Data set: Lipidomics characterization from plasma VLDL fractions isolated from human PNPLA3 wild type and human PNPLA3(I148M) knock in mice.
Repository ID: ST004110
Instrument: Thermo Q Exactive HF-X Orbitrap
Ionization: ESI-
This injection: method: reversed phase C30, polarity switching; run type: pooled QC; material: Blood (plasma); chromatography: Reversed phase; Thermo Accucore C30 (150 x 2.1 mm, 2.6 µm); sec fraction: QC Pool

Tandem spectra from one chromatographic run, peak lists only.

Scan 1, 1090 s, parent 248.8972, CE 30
mz,intensity
154.973,100
112.984,83

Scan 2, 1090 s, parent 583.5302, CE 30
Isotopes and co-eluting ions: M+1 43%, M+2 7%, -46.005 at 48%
mz,intensity
93.017,100
583.529,87
223.786,17
112.985,9
260.881,8
189.782,8
454.656,7
432.430,7
176.047,7
258.013,7
212.870,6
91.871,6

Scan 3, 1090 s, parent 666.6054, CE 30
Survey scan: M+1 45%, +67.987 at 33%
mz,intensity
115.920,100
281.174,89
629.967,82
57.017,82
233.998,78

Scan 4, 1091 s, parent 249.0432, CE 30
mz,intensity
154.973,100
112.984,87
249.046,75

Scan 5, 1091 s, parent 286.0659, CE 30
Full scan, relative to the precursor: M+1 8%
mz,intensity
112.985,100
68.995,24
222.203,7
106.985,6
217.979,5
183.913,4

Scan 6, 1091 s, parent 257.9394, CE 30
mz,intensity
257.939,100
128.009,4
224.128,2
112.985,2
187.119,1
145.941,1
144.077,1
224.141,1
106.017,1
231.195,1
201.901,1
69.935,1
159.872,1
237.264,1
65.928,1
139.044,1

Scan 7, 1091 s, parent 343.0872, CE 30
mz,intensity
112.985,100
68.994,25
222.228,13
222.215,5

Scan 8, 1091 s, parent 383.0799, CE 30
mz,intensity
112.985,100
68.995,17
222.209,14
222.224,7
267.723,5
111.870,5
216.975,4
313.337,4
61.904,4
367.167,4
228.956,4
197.126,4

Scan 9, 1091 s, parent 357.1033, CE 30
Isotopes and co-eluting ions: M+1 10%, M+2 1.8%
mz,intensity
112.984,100
68.994,24

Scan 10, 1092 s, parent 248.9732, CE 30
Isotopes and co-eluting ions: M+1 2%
mz,intensity
248.973,100
154.973,1
112.984,1

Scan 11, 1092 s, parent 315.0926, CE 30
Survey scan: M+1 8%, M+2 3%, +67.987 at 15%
mz,intensity
112.984,100
68.994,23
222.017,3

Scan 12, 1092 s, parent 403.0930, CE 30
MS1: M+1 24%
mz,intensity
115.920,100
100.933,73
158.975,61
112.985,8
220.209,4
132.970,4
366.037,3

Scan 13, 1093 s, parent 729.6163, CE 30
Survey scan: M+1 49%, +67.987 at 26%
mz,intensity
337.365,100
115.076,95
373.119,93
131.173,92
333.415,88
377.701,83
148.976,83
232.100,81

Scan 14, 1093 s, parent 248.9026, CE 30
mz,intensity
154.973,100
112.984,75
248.902,59

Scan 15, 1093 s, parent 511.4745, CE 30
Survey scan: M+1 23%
mz,intensity
511.473,100
221.188,85
75.007,47
72.992,39
221.172,32
91.021,28
112.985,26
221.161,21
183.994,17
94.939,17
413.163,16
303.376,16
66.013,15
116.075,15

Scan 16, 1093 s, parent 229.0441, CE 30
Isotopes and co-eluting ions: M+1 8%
mz,intensity
112.984,100
68.994,28
196.915,7

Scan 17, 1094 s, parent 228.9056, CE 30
mz,intensity
112.984,100
68.994,27
196.915,6
228.906,5

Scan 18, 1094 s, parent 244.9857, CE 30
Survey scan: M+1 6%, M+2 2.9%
mz,intensity
180.989,100
118.923,10
221.258,4

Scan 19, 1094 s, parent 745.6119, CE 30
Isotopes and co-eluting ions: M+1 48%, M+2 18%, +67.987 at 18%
mz,intensity
529.209,100
260.170,100
476.927,95
222.803,94
729.696,94
67.084,93
125.093,93
274.153,89
207.149,89
204.904,88
236.939,86
128.976,85
63.964,71

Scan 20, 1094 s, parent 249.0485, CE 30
mz,intensity
154.973,100
112.984,78

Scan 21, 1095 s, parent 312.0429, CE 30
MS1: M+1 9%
mz,intensity
112.984,100
68.994,17

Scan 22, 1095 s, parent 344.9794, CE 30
mz,intensity
280.983,100
112.984,26
68.994,8
255.144,6
288.249,6
225.035,6
111.866,6
205.010,6
208.910,5
294.017,5

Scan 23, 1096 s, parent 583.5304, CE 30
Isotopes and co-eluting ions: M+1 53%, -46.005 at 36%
mz,intensity
93.017,100
583.530,94
223.795,15
223.783,15
112.984,13
122.840,9
505.308,9
532.929,9
454.671,9
93.056,8

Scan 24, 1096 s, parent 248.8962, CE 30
mz,intensity
154.973,100
112.984,88

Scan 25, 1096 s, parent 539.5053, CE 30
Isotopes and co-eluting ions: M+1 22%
mz,intensity
539.505,100
75.008,54
91.021,37
112.985,27
72.992,26
530.728,18
52.913,17
93.898,17
344.664,17
151.072,16
66.059,16
504.072,16
491.309,16
156.134,16
129.173,15
140.865,15
456.748,14
153.162,14
138.975,14

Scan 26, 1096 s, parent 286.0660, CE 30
mz,intensity
112.984,100
68.994,24
217.979,6
183.912,6
106.985,3

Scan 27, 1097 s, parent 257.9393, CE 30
mz,intensity
257.939,100
128.009,4
112.984,2
224.141,2
224.127,2
145.941,2
144.077,1
215.115,1
69.075,1
151.033,1
54.057,1
57.984,1

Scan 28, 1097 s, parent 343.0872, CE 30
mz,intensity
112.984,100
68.994,27
221.141,21

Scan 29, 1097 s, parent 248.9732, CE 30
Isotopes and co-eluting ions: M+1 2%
mz,intensity
248.973,100
154.973,1
112.985,1

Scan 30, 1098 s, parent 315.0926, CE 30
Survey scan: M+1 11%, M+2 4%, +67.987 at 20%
mz,intensity
112.985,100
68.994,22
222.012,3

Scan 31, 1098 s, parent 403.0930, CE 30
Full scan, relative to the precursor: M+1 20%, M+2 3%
mz,intensity
115.920,100
100.932,65
158.975,62
222.007,18
112.985,9
142.910,4
204.189,3
267.163,3
155.912,3
294.155,3
259.273,3
254.270,3

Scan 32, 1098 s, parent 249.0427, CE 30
mz,intensity
154.973,100
112.984,83

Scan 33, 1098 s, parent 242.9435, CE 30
mz,intensity
215.115,100
187.120,62
174.956,59
112.984,24
146.960,22
159.124,15
115.050,14
87.055,14
148.956,11
113.035,9
68.994,6
129.066,5
127.050,5
170.093,5
144.077,4

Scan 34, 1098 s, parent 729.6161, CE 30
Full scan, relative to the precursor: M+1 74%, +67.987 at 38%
mz,intensity
112.985,100
217.225,84
361.279,84
413.097,83
582.920,76
645.044,71
391.875,70
296.770,67
448.294,67
104.955,67
139.139,64
241.292,62
152.978,61

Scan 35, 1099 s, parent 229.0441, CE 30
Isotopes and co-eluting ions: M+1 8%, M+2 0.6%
mz,intensity
112.984,100
68.994,27
196.915,6

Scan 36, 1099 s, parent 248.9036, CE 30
mz,intensity
154.973,100
112.984,75

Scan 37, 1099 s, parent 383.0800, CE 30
mz,intensity
112.984,100
68.995,19
221.279,7
116.928,7
277.788,4
302.359,4
361.114,4
54.898,4
358.735,4
373.165,4
175.934,3

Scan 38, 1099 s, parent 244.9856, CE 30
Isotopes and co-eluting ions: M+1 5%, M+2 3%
mz,intensity
180.989,100
118.923,9

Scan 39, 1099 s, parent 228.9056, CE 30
mz,intensity
112.984,100
68.994,26
196.915,6
228.906,4

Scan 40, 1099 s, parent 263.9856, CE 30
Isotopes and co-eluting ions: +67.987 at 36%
mz,intensity
128.009,100
61.987,11
224.007,8
169.998,7
223.995,4
84.055,3
127.938,3

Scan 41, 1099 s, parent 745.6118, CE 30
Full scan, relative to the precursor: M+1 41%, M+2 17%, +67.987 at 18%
mz,intensity
224.901,100
112.984,51
413.665,50
217.166,45
255.269,43
294.689,35
65.946,34

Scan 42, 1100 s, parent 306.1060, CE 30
mz,intensity
61.987,100
223.066,10
102.125,4

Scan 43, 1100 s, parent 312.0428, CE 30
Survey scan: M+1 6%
mz,intensity
112.984,100
68.994,15
221.104,9

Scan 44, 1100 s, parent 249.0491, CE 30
mz,intensity
154.973,100
112.985,85
249.046,46

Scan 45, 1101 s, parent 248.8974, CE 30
mz,intensity
154.973,100
112.985,68

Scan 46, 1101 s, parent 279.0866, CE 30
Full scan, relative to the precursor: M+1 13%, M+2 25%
mz,intensity
243.110,100
128.009,92
215.115,91
223.795,31
118.992,29
223.782,27
187.119,23
246.281,16
75.935,14
112.985,14
61.987,13
66.084,13
54.026,12
55.917,11

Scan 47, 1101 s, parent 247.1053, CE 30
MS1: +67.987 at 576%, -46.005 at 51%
mz,intensity
113.034,100
223.961,72
201.099,47
87.055,22
112.984,16
103.039,11
178.949,11
59.049,11
50.038,8
172.981,7
81.925,7
79.904,6
56.013,6

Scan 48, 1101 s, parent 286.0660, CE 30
mz,intensity
112.985,100
68.994,22
106.985,8
183.913,8
222.204,8
217.979,6

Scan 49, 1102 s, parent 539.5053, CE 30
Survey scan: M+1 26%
mz,intensity
539.505,100
75.007,37
91.021,29
112.985,23
72.992,21
68.994,16
65.886,12
207.806,11
287.165,11
533.484,11
74.891,11
68.970,11
77.906,10
114.885,9
71.966,9

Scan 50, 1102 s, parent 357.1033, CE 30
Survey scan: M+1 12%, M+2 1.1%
mz,intensity
112.984,100
68.994,23

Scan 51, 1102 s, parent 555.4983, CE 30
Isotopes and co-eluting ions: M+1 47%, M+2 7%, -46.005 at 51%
mz,intensity
93.017,100
555.498,83
220.956,23
220.972,14
535.491,9
446.760,5
449.689,5
278.053,5
66.074,4
143.180,4
